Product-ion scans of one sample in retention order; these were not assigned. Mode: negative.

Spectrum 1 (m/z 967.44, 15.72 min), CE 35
875.90 100

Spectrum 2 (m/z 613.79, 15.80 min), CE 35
317.13 13
523.79 19
525.94 8
539.73 18
541.04 12
567.67 8
570.84 10
572.74 6
577.53 14
582.37 22
585.06 7
590.65 100
592.35 17
594.77 5
595.80 28
596.64 7
600.75 31
613.65 12

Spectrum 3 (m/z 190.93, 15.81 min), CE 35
122.24 2
146.90 100
164.24 3
173.07 5

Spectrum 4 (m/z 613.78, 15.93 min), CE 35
484.93 10
530.11 20
567.61 15
569.85 28
585.90 24
591.03 100
593.35 13
604.56 30
614.05 28

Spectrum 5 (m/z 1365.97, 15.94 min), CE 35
1346.32 78
1365.86 100

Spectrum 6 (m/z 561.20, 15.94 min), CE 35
397.45 14
475.92 7
494.01 28
514.88 56
529.46 24
530.70 95
532.69 21
539.07 26
539.90 100
542.96 50
543.61 50
551.80 53
552.74 48

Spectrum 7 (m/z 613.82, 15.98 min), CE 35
276.38 9
547.65 8
567.35 14
569.18 3
582.95 17
590.86 100
595.97 14
597.99 3
604.37 6
606.19 2

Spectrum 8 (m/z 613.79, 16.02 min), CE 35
471.42 36
500.05 17
500.94 9
527.85 8
528.89 31
566.88 39
569.62 16
570.89 16
581.59 16
592.02 100
595.79 34

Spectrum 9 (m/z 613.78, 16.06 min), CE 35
358.88 16
567.31 100
567.95 55
568.72 38
572.33 46
577.08 58
581.83 19
590.43 96
595.88 92

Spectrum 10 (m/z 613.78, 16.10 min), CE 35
465.80 26
566.71 29
567.65 62
577.70 88
578.86 39
582.02 44
582.86 100
588.61 51

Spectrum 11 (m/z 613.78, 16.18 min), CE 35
419.99 34
525.97 9
557.62 11
567.26 61
567.88 49
590.23 61
591.23 100
595.69 15
596.84 12
603.51 39

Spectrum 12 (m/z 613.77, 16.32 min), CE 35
523.88 18
555.77 9
566.85 31
568.96 68
581.90 32
595.80 100

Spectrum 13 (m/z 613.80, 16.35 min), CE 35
356.84 25
392.07 32
523.79 8
524.85 17
525.67 33
527.89 20
534.95 24
543.82 17
567.85 56
592.22 64
595.61 38
604.77 100

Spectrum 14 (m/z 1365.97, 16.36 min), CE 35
574.52 100
892.44 84

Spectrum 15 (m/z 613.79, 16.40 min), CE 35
552.61 16
567.80 70
581.37 37
585.67 19
595.81 100
597.08 21
597.70 20
605.34 16

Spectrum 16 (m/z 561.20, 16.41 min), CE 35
314.66 6
431.85 16
488.81 13
492.83 15
498.92 6
514.87 13
516.72 97
524.51 30
537.73 24
542.80 80
543.86 28
552.23 100

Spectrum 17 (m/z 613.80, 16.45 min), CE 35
525.80 22
537.77 70
556.59 100
567.67 98
569.52 40
570.38 50
572.96 25
590.37 60
595.22 35
595.95 21
596.68 8
613.99 56

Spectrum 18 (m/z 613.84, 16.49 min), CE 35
467.67 13
479.90 23
522.07 65
523.57 30
527.16 50
563.79 60
567.26 89
569.75 12
591.40 100
595.56 21

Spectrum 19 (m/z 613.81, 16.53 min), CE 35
523.93 19
525.53 21
533.77 20
534.64 29
581.26 56
586.55 100
590.66 8
594.79 29
604.82 55

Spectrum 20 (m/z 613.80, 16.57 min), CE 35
467.04 29
523.70 12
539.08 10
569.52 8
590.52 100
591.23 61
595.81 16

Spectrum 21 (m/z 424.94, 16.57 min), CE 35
295.84 17
310.99 10
351.25 15
357.36 5
378.72 6
379.39 13
380.52 73
388.77 16
393.78 5
396.97 8
401.82 100
407.03 18
410.92 23
415.96 20

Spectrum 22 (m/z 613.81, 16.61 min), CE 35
480.93 100
555.27 59
567.90 35
569.85 58
580.40 14
595.95 60
604.41 48

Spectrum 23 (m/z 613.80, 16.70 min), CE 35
477.99 26
523.96 7
525.88 11
567.77 15
569.70 18
576.34 74
590.66 50
595.32 100
595.93 91
605.39 27

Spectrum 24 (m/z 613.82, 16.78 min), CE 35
438.89 39
515.26 23
525.80 84
557.78 27
559.91 34
568.45 43
580.71 100
590.79 88
595.57 68
604.25 16
613.63 23

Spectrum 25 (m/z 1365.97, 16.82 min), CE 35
1291.49 100

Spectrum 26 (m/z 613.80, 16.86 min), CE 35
467.95 27
517.76 26
523.74 17
567.80 42
581.21 23
590.49 46
595.75 60
604.38 100

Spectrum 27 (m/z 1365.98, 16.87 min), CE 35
1006.05 77
1206.10 100

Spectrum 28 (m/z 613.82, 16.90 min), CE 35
477.83 9
521.81 9
540.07 12
567.29 8
568.69 16
569.90 38
590.60 100
591.30 8
595.86 23
598.79 6
604.79 21
606.73 17

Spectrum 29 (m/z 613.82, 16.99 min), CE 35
467.84 37
509.97 12
523.85 8
551.84 22
564.33 10
566.94 21
568.02 6
569.07 11
595.62 100
596.69 10

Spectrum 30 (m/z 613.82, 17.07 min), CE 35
460.02 17
521.95 8
535.28 11
537.75 14
551.95 8
567.81 66
572.33 51
581.34 13
590.31 100
595.08 25
595.70 13
607.37 30

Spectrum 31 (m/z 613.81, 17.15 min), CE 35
465.85 40
483.30 31
524.25 14
546.06 54
550.87 31
560.74 24
565.50 15
567.05 36
567.90 100
575.39 26
581.91 17
590.47 17
594.82 72
595.87 37
604.62 17

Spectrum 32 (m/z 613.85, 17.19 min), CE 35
434.90 12
539.74 37
561.94 76
567.13 29
567.98 29
581.76 33
590.47 100
593.56 84
596.83 10
605.38 34
613.81 28

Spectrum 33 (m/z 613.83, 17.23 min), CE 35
518.06 76
523.72 33
566.96 11
567.74 12
568.89 12
586.90 27
590.38 49
591.00 8
592.25 100
595.87 69
604.20 35
604.82 54
613.84 10

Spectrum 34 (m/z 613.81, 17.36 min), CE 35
523.93 36
527.06 9
550.08 36
560.45 72
567.42 100
569.38 36
577.82 14
590.71 80
595.78 74
596.71 34
605.46 64
613.65 11

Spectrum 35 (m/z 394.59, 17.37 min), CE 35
248.11 23
301.92 33
318.94 21
347.80 56
349.01 84
350.04 62
351.08 60
354.12 20
375.89 100
376.92 24
385.70 96

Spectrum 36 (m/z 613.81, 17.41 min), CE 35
410.83 12
500.03 36
529.27 15
542.53 25
567.49 47
581.39 43
583.19 100
584.86 25
591.74 88

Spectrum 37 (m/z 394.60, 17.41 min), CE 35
180.84 33
260.15 12
305.69 15
325.03 11
326.81 9
330.85 17
335.00 9
342.08 18
347.83 29
348.88 47
351.07 31
365.15 33
376.04 40
377.06 100
383.05 24
385.75 42

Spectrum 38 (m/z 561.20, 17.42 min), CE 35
513.75 27
514.58 100
515.18 49
525.71 17
537.69 13
538.31 80
542.87 71
543.57 15
548.67 17
552.28 63

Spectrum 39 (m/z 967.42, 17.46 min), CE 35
806.39 49
807.23 100

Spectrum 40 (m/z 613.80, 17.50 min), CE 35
521.63 37
523.96 16
525.29 23
525.90 8
551.79 15
565.77 26
567.31 13
567.94 28
570.03 14
577.82 30
581.94 87
589.90 11
595.60 100
606.70 10

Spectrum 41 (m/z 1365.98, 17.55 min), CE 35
1206.12 100
1268.24 83

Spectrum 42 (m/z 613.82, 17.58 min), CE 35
314.31 21
488.60 29
526.59 11
539.92 24
540.97 25
545.88 43
568.06 72
570.03 12
587.11 96
590.49 100
595.30 39
596.16 11
613.88 57

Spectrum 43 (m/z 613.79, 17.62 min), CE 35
494.23 21
520.46 10
523.75 55
549.96 29
568.02 87
569.83 15
575.19 100
581.30 15
582.49 48
595.66 45
598.65 67
604.76 18
609.29 54

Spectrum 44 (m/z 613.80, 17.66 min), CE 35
567.66 97
568.58 19
578.00 13
581.28 78
590.73 19
593.47 20
595.43 100
605.40 13

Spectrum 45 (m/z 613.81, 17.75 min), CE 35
420.82 6
497.22 42
566.81 20
568.82 48
582.26 24
583.96 9
590.45 26
591.06 24
596.17 88
604.90 23
605.75 100

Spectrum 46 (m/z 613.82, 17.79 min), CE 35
495.41 53
538.31 29
560.45 39
568.00 52
576.40 100
580.95 30
591.44 58
596.26 90
597.13 46
598.94 34

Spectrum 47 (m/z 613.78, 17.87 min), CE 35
563.28 19
567.87 100
570.75 45
590.74 39
591.90 20
595.47 90
596.44 72
604.50 61
605.36 61
606.61 28
613.40 20

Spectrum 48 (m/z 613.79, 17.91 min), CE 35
385.97 13
388.15 20
477.29 60
497.89 40
538.80 14
564.99 14
567.67 18
581.41 56
584.77 22
585.62 35
590.20 88
591.30 100
594.82 11

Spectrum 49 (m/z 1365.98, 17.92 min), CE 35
1322.30 100

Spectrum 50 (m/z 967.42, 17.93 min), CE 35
806.81 100
929.93 66
949.60 18

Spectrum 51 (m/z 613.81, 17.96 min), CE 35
467.10 5
524.13 6
525.63 17
551.49 51
567.65 60
568.37 19
569.87 10
574.39 32
581.79 25
590.26 100
595.77 52
604.32 13

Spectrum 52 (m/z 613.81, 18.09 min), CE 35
522.18 20
526.01 12
539.77 52
567.70 70
568.48 13
590.66 82
594.87 31
595.86 16
604.10 100

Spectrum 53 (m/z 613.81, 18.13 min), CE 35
540.32 100
568.06 17
577.85 43
590.28 41
593.37 25
596.63 44

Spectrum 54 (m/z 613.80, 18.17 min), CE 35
533.75 39
546.20 42
549.89 12
567.81 18
569.82 23
577.89 13
590.11 35
596.16 100

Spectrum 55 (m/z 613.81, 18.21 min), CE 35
265.52 51
567.72 100
582.68 89
590.79 57
595.81 15
596.50 17

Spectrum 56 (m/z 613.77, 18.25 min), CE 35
550.78 17
570.73 100
590.33 51
604.97 94

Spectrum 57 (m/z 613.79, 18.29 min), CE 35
409.58 22
521.82 14
530.98 6
553.92 18
563.10 23
567.61 92
571.07 6
584.72 24
585.68 30
595.73 40
600.80 15
614.14 100

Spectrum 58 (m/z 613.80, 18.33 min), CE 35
457.70 23
509.86 73
523.03 15
523.96 35
568.14 37
569.74 80
577.33 43
582.41 83
586.67 15
588.40 32
595.71 100

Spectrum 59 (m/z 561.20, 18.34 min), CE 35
369.75 6
404.01 26
498.71 11
501.94 17
515.94 30
517.96 3
538.05 100
542.57 18
545.55 45
552.19 26

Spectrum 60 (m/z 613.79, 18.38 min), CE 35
466.00 21
476.62 46
550.17 22
566.11 76
567.81 15
583.72 23
590.60 31
594.79 100
595.50 12
604.88 49
605.88 47

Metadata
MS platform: LTQ-FT (Thermo Fisher Scientific)
Run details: blank injection
Title: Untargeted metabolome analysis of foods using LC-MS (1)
